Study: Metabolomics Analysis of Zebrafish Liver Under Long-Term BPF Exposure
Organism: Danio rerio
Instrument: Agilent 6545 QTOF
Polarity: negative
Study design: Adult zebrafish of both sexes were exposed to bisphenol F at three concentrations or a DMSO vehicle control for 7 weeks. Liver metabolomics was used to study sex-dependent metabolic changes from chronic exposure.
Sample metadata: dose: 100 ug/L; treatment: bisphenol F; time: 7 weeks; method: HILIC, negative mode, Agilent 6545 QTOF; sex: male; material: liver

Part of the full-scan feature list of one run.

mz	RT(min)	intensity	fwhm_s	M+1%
773.5	0.91	7.2e2	5	-
771.6	0.91	4.9e2	6	-
481.3	0.91	4.3e2	4	-
297.2	0.92	3.7e3	7	16
381.3	0.92	1.2e3	6	-
388.2	0.92	1.1e3	5	-
315.1	0.92	9.3e2	5	-
719.5	0.92	8.3e2	6	-
390.3	0.92	7.8e2	8	40
386.2	0.92	5.7e2	6	-
101.1	0.92	4.9e2	35	-
383.4	0.92	4.8e2	4	-
434.2	0.92	4.5e2	6	-
327.2	0.94	1.9e5	6	12
362.2	0.94	6.1e3	7	23
309.3	0.94	4.1e3	4	-
605.4	0.94	3.6e3	6	33
499.3	0.94	1.5e3	6	39
229.1	0.94	1.0e3	7	-
337.3	0.94	9.2e2	6	-
311.3	0.94	5.6e2	5	-
255.2	0.96	1.7e5	5	11
281.3	0.96	8.3e4	5	13
283.3	0.96	7.0e4	5	14
885.6	0.96	4.7e4	5	35
834.5	0.96	4.6e4	5	38
279.2	0.96	3.9e4	5	14
883.5	0.96	2.9e4	5	36
301.2	0.96	1.8e4	7	16
806.5	0.96	1.3e4	5	39
303.2	0.96	1.0e4	7	20
881.5	0.96	9.4e3	5	46
857.5	0.96	4.4e3	5	48
907.5	0.96	3.4e3	6	52
909.6	0.96	3.0e3	6	41
832.5	0.96	2.4e3	6	60
331.3	0.96	2.0e3	7	33
307.3	0.96	1.6e3	6	-
810.5	0.96	1.4e3	5	32
911.6	0.96	1.4e3	6	-
271.2	0.96	1.3e3	8	-
269.3	0.96	1.2e3	5	-
454.2	0.96	1.1e3	6	-
860.5	0.96	9.9e2	6	64
349.3	0.96	9.9e2	6	-
905.5	0.96	9.3e2	5	53
820.5	0.96	9.0e2	6	-
309.2	0.96	8.5e2	10	-
880.5	0.96	5.5e2	5	-
297.2	0.96	5.3e2	9	-
447.1	0.96	4.4e2	5	-
253.2	0.97	3.1e3	8	-
855.5	0.97	2.0e3	5	53
277.2	0.97	1.5e3	7	-
378.2	0.97	1.3e3	7	-
269.1	0.97	7.0e2	6	-
555.3	0.97	6.9e2	6	-
241.2	0.97	6.6e2	7	-
293.2	0.99	6.3e4	5	11
654.3	0.99	7.1e3	6	27
355.1	0.99	3.4e3	6	-
227.2	0.99	1.9e3	8	-
626.3	0.99	1.5e3	5	-
236.1	0.99	7.4e2	6	-
221.2	0.99	5.8e2	6	-
513.3	0.99	5.5e2	6	-
515.3	1.01	4.4e4	6	20
429.4	1.01	1.2e4	5	30
697.3	1.01	2.7e3	5	38
312.3	1.01	1.6e3	7	-
199.2	1.01	1.0e3	9	-
328.3	1.01	8.1e2	4	-
608.5	1.01	7.9e2	4	-
143.1	1.01	5.9e2	25	-
125.9	1.01	4.5e2	8	-
248.1	1.01	4.4e2	4	-
790.5	1.02	1.5e4	7	38
788.5	1.02	6.0e3	7	37
786.5	1.02	2.7e3	7	47
536.5	1.02	1.6e3	6	40
772.5	1.02	8.1e2	6	-
535.5	1.02	6.4e2	5	-
346.1	1.02	6.3e2	8	-
310.2	1.02	5.1e2	10	-
360.2	1.02	4.9e2	9	-
253.1	1.02	4.8e2	12	-
814.5	1.02	4.5e2	7	-
445.4	1.02	4.1e2	4	-
774.5	1.02	4.0e2	9	-
762.5	1.04	1.8e4	7	36
764.5	1.04	8.2e3	7	34
746.5	1.04	2.8e3	7	46
736.5	1.04	2.0e3	8	46
738.5	1.04	9.7e2	7	41
92.0	1.04	8.5e2	43	-
822.5	1.04	8.3e2	6	-
776.5	1.04	5.5e2	7	-
205.2	1.04	4.7e2	5	-
239.1	1.06	1.4e3	6	-
866.6	1.07	2.4e5	8	43
